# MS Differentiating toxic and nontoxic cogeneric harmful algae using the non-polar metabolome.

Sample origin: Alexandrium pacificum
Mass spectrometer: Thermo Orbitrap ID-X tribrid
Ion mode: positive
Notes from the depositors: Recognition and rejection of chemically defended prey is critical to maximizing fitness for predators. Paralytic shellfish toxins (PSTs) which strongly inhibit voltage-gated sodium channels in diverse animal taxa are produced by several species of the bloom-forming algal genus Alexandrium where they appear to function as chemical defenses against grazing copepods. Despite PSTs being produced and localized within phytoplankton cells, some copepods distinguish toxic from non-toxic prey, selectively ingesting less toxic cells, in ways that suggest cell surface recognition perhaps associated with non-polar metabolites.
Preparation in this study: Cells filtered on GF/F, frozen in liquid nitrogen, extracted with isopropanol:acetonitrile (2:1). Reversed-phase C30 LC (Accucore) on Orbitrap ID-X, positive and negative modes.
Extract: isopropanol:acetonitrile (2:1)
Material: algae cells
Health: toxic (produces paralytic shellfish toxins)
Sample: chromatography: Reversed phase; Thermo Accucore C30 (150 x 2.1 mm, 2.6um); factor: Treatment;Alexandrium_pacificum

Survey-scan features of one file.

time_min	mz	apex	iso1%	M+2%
4.25	609.449	3.0e6	45	10
4.25	714.588	2.1e6	43	13
4.25	802.619	1.6e6	65	-
4.25	700.551	6.8e5	-	-
4.26	645.488	2.6e6	55	13
4.26	625.551	1.8e6	41	-
4.26	587.467	1.4e6	-	-
4.26	785.633	7.5e5	-	-
4.26	285.242	7.4e5	-	-
4.27	335.258	3.0e6	22	-
4.27	707.536	2.4e6	52	-
4.27	638.608	1.7e6	37	-
4.27	632.525	1.7e6	-	-
4.27	1271.940	1.6e6	75	43
4.27	701.454	1.4e6	59	-
4.27	798.609	8.1e5	59	-
4.27	173.449	7.4e5	-	-
4.28	775.533	4.1e6	50	10
4.28	750.603	6.9e5	55	-
4.29	1347.971	3.9e6	85	45
4.29	784.630	1.3e6	-	-
4.29	1343.016	7.7e5	86	49
4.29	728.525	6.9e5	72	-
4.30	970.683	4.6e6	61	19
4.30	690.507	3.5e6	45	10
4.30	768.635	2.5e6	47	-
4.30	810.573	1.1e6	56	20
4.30	924.693	1.0e6	61	-
4.32	1352.041	1.0e6	93	51
4.33	651.567	3.5e6	48	12
4.34	602.514	1.1e6	40	-
4.34	694.505	9.5e5	-	-
4.34	717.581	7.1e5	45	-
4.35	675.571	1.5e6	44	-
4.35	633.524	1.1e6	42	-
4.35	720.599	7.7e5	-	-
4.35	1397.987	7.3e5	106	39
4.35	588.466	3.5e6	39	-
4.35	828.635	3.2e6	50	17
4.35	478.389	9.7e5	-	-
4.35	562.483	9.2e5	-	-
4.36	1402.056	1.5e6	76	45
4.37	872.604	7.7e5	-	-
4.38	1448.003	3.8e6	106	60
4.38	677.583	2.6e6	44	-
4.38	1443.048	2.0e6	115	64
4.38	715.566	1.6e6	35	-
4.38	718.541	1.5e6	42	-
4.38	698.539	1.1e6	-	-
4.38	534.452	1.0e6	-	-
4.38	786.603	8.5e5	-	-
4.38	774.548	7.0e5	-	-
4.39	706.541	4.4e6	44	-
4.39	757.552	3.8e6	65	-
4.39	695.503	2.3e6	54	13
4.39	762.573	1.3e6	38	-
4.39	800.619	1.2e6	-	-
4.39	738.505	8.7e5	-	-
4.39	509.504	7.0e5	-	-
4.39	756.556	6.9e5	-	-
4.40	894.682	3.3e6	63	20
4.40	579.510	1.4e6	-	-
4.40	814.635	1.0e6	67	-
4.40	674.535	8.0e5	58	-
4.40	642.509	7.5e5	39	-
4.41	751.470	1.9e6	58	21
4.41	608.525	1.8e6	37	-
4.41	173.448	1.1e6	-	-
4.41	746.614	8.4e5	-	-
4.42	1297.956	2.5e6	93	-
4.42	545.457	2.3e6	53	-
4.42	606.529	1.3e6	-	-
4.42	173.449	1.2e6	-	-
4.42	335.258	1.0e6	-	-
4.42	960.692	8.5e5	69	-
4.42	691.635	7.0e5	-	-
4.43	614.481	3.6e6	42	-
4.43	563.467	3.2e6	38	-
4.43	1303.021	1.7e6	93	37
4.43	1325.003	1.6e6	96	41
4.43	592.650	9.3e5	57	-
4.43	735.661	7.9e5	-	-
4.43	701.586	7.3e5	43	-
4.43	745.558	6.8e5	-	-
4.44	1002.739	1.6e6	75	40
4.44	677.619	1.3e6	52	-
4.44	1016.755	8.8e5	81	40
4.44	594.509	8.8e5	37	-
4.45	605.525	3.1e6	-	-
4.45	635.572	9.3e5	50	-
4.46	1180.022	1.5e6	109	30
4.46	733.645	1.2e6	72	-
4.46	1072.699	1.1e6	62	-
4.46	650.583	8.3e5	-	-
4.46	766.559	3.4e6	42	-
4.46	1147.909	3.3e6	69	34
4.46	1174.956	1.5e6	92	39
4.46	627.507	1.1e6	35	-
4.46	1171.909	9.2e5	67	23
4.46	566.478	9.1e5	28	-
